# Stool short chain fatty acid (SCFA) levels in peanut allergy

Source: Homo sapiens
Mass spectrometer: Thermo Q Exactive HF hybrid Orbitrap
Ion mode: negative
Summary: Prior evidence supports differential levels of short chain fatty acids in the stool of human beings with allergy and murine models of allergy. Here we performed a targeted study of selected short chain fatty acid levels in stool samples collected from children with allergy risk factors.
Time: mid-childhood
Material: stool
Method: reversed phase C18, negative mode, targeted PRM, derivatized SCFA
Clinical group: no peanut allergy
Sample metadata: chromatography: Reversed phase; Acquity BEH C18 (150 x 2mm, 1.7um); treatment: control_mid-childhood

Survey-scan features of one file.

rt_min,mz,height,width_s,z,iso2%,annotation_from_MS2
9.09,300.110,4.9e4,19,-,-,
9.10,318.132,6.3e4,11,-,-,
9.10,293.116,6.3e4,26,-,-,
9.10,345.132,5.2e4,5,-,-,
9.10,356.148,5.0e4,14,-,-,
9.10,180.060,5.0e4,33,-,-,
9.10,358.127,4.8e4,7,-,-,
9.12,215.128,1.5e5,6,-,-,
9.13,203.938,5.5e4,3,-,-,
9.15,187.073,1.1e5,2,-,-,
9.15,163.025,5.5e4,4,-,-,
9.15,290.116,4.9e4,16,-,-,
9.17,174.030,6.6e4,7,-,-,
9.18,283.131,6.3e4,22,-,-,
9.18,307.116,5.5e4,23,-,-,
9.18,358.127,5.2e4,3,-,-,
9.18,318.121,5.2e4,3,-,-,
9.20,264.074,5.6e4,27,-,-,
9.20,187.073,1.0e5,5,-,-,
9.24,203.939,6.9e4,7,-,-,
9.26,174.030,5.1e4,4,-,-,
9.31,198.041,5.1e4,14,-,-,
9.33,236.104,2.4e6,5,1,-,C11H14N3O3-
9.33,174.030,7.7e4,3,-,-,
9.33,366.143,6.0e4,10,-,-,
9.33,317.100,5.6e4,27,-,-,
9.33,357.143,5.4e4,38,-,-,
9.33,317.137,5.4e4,19,-,-,
9.33,295.131,5.2e4,15,-,-,
9.33,163.098,5.2e4,4,-,-,
9.33,277.095,5.2e4,31,-,-,
9.33,322.142,5.0e4,3,-,-,
9.33,322.116,4.9e4,12,-,-,
9.33,251.069,4.9e4,15,-,-,
9.33,239.105,1.9e5,34,-,-,
9.33,187.073,1.1e5,7,-,-,
9.33,293.127,5.6e4,9,-,-,
9.33,331.116,5.5e4,24,-,-,
9.33,254.090,5.3e4,32,-,-,
9.33,229.092,5.3e4,4,-,-,
9.33,215.076,5.2e4,11,-,-,
9.33,355.127,5.2e4,18,-,-,
9.34,165.030,5.3e4,5,-,-,
9.34,381.143,5.2e4,2,-,-,
9.35,245.092,2.0e5,2,-,-,
9.37,277.009,6.3e4,51,-,-,
9.37,231.181,1.3e5,6,-,-,
9.37,225.055,5.1e4,4,-,-,
9.37,164.956,4.9e4,9,-,-,
9.38,359.141,5.9e4,4,-,-,
9.39,245.160,5.7e7,5,1,1,
9.39,281.137,1.9e6,5,1,31,
9.39,491.329,3.1e5,4,-,-,
9.39,313.148,2.8e5,6,-,-,
9.39,280.131,2.4e5,6,-,-,
9.39,242.176,2.1e5,6,-,-,
9.39,291.166,1.7e5,5,-,-,
9.39,329.193,1.6e5,4,-,-,
9.39,211.039,6.0e4,53,-,-,
9.39,161.065,5.4e4,3,-,-,
9.40,229.165,6.1e5,5,1,-,
9.40,246.158,5.6e5,5,1,-,
9.40,343.128,9.3e4,8,-,-,
9.40,277.187,8.0e4,4,-,-,
9.40,343.137,6.6e4,5,-,-,
9.40,390.083,6.4e4,4,-,-,
9.40,310.931,6.3e4,5,-,-,
9.40,261.156,6.1e4,4,-,-,
9.40,166.025,6.0e4,19,-,-,
9.40,174.049,5.2e4,22,-,-,
9.40,330.177,5.1e4,4,-,-,
9.40,268.105,8.0e4,3,-,-,
9.40,367.127,7.3e4,7,-,-,
9.40,251.115,7.1e4,3,-,-,
9.40,304.116,6.9e4,7,-,-,
9.40,266.080,6.6e4,11,-,-,
9.40,163.025,6.1e4,8,-,-,
9.40,282.100,5.9e4,13,-,-,
9.40,344.148,5.7e4,4,-,-,
9.40,341.148,5.3e4,14,-,-,
9.40,356.148,5.1e4,11,-,-,
9.40,363.133,5.1e4,13,-,-,
9.41,244.154,7.3e6,6,-,-,
9.41,243.148,9.4e5,5,-,-,
9.41,247.167,2.6e5,5,1,-,
9.41,308.156,1.2e5,5,-,-,
9.41,203.939,1.2e5,2,-,-,
9.41,284.138,9.1e4,5,-,-,
9.41,490.323,9.1e4,5,-,-,
9.41,228.159,8.3e4,5,-,-,
9.41,492.332,7.9e4,4,-,-,
9.41,282.128,7.1e4,5,-,-,
9.42,242.142,1.5e5,4,-,-,
9.42,195.976,5.2e4,4,-,-,
9.44,184.028,6.8e4,106,-,-,
9.44,245.089,6.2e4,3,-,-,
9.44,210.052,5.4e4,8,-,-,
9.46,187.073,1.2e5,7,-,-,
9.46,229.050,6.3e4,114,-,-,
9.46,331.116,5.9e4,14,-,-,
9.46,245.068,5.5e4,7,-,-,
9.46,231.063,5.0e4,13,-,-,
9.46,188.023,4.9e4,11,-,-,
9.47,236.104,2.7e6,5,1,-,C11H14N3O3-
9.49,203.939,6.7e4,2,-,-,
9.55,331.080,1.5e5,5,-,-,
9.55,266.105,5.6e4,41,-,-,
9.55,263.079,5.1e4,7,-,-,
9.55,187.073,1.2e5,7,-,-,
9.55,276.100,7.5e4,23,-,-,
9.55,302.137,6.6e4,7,-,-,
9.55,317.100,6.2e4,14,-,-,
9.55,254.090,6.1e4,13,-,-,
9.55,274.131,6.0e4,4,-,-,
9.55,262.085,5.8e4,4,-,-,
9.55,309.111,5.8e4,15,-,-,
9.55,202.081,5.6e4,9,-,-,
9.55,254.069,5.6e4,8,-,-,
9.55,366.143,5.5e4,12,-,-,
9.55,229.092,5.5e4,8,-,-,
9.55,209.058,5.4e4,11,-,-,
9.55,176.022,5.2e4,7,-,-,
9.55,241.073,5.2e4,13,-,-,
9.55,300.110,5.0e4,11,-,-,
9.55,238.110,5.0e4,16,-,-,
9.55,321.132,4.9e4,8,-,-,
9.58,311.101,5.3e4,5,-,-,
9.60,427.101,1.6e5,5,-,-,
9.60,180.060,5.2e4,15,-,-,
9.60,206.093,7.3e4,18,-,-,
9.60,229.120,6.1e4,3,-,-,
9.61,187.073,1.5e5,5,-,-,
9.61,269.089,5.1e4,9,-,-,
9.62,182.093,5.5e4,17,-,-,
9.62,233.984,4.9e4,62,-,-,
9.63,184.072,2.7e5,49,-,-,
9.63,156.041,1.0e5,40,-,-,
9.63,186.051,6.4e4,38,-,-,
9.63,322.117,5.7e4,14,-,-,
9.63,255.110,5.3e4,13,-,-,
9.64,196.083,5.7e4,5,-,-,
9.64,161.056,5.6e4,15,-,-,
9.64,251.069,5.0e4,14,-,-,
9.65,275.100,1.4e6,5,1,35,
9.65,307.110,2.0e5,5,-,-,
9.65,225.143,1.3e5,5,-,-,
9.65,252.074,6.3e4,41,-,-,
9.65,353.104,5.7e4,4,-,-,
9.66,239.123,5.4e7,6,1,-,
9.66,238.116,2.4e5,4,-,-,
9.66,285.128,1.4e5,5,-,-,
9.66,323.155,1.2e5,5,-,-,
9.66,304.116,9.3e4,17,-,-,
9.66,321.132,7.9e4,21,-,-,
9.66,302.119,7.8e4,4,-,-,
9.66,246.063,7.2e4,34,-,-,
9.66,333.132,7.2e4,33,-,-,
9.66,167.065,7.2e4,17,-,-,
9.66,318.121,5.7e4,13,-,-,
9.66,166.025,5.1e4,10,-,-,
9.66,205.092,5.1e4,5,-,-,
9.66,261.074,5.0e4,3,-,-,
9.66,156.077,5.0e4,11,-,-,
9.66,174.086,4.9e4,5,-,-,
9.66,240.120,5.5e5,6,-,-,
9.66,479.253,2.8e5,4,-,-,
9.66,346.127,6.7e4,11,-,-,
9.66,319.106,6.2e4,12,-,-,
9.66,265.106,6.2e4,11,-,-,
9.66,349.117,6.1e4,5,-,-,
9.66,255.118,6.0e4,3,-,-,
9.66,324.140,5.9e4,4,-,-,
9.66,329.137,5.3e4,18,-,-,
9.66,281.127,5.3e4,5,-,-,
9.66,231.063,5.2e4,3,-,-,
9.66,292.132,5.1e4,8,-,-,
9.67,174.030,9.4e4,7,-,-,
9.67,322.106,9.0e4,15,-,-,
9.67,260.090,7.4e4,15,-,-,
9.67,150.030,7.3e4,14,-,-,
9.67,185.056,7.3e4,28,-,-,
9.67,259.084,7.1e4,13,-,-,
9.67,334.117,5.8e4,3,-,-,
9.67,263.079,5.3e4,3,-,-,
9.68,220.109,5.1e4,3,-,-,
9.68,223.128,6.2e5,5,1,-,
9.68,241.129,2.5e5,6,-,-,
9.69,236.104,3.6e6,5,1,-,C11H14N3O3-
9.69,238.116,1.7e5,3,-,-,
9.69,190.038,6.4e4,31,-,-,
9.69,164.947,5.6e4,11,-,-,
9.70,187.073,1.4e5,3,-,-,
9.70,199.083,6.2e4,4,-,-,
9.70,251.069,5.4e4,12,-,-,
9.70,188.023,5.3e4,1,-,-,
9.71,159.040,6.1e4,46,-,-,
9.71,311.101,5.8e4,2,-,-,
9.71,175.051,5.4e4,7,-,-,
9.71,356.148,5.3e4,8,-,-,
9.71,352.128,5.1e4,9,-,-,
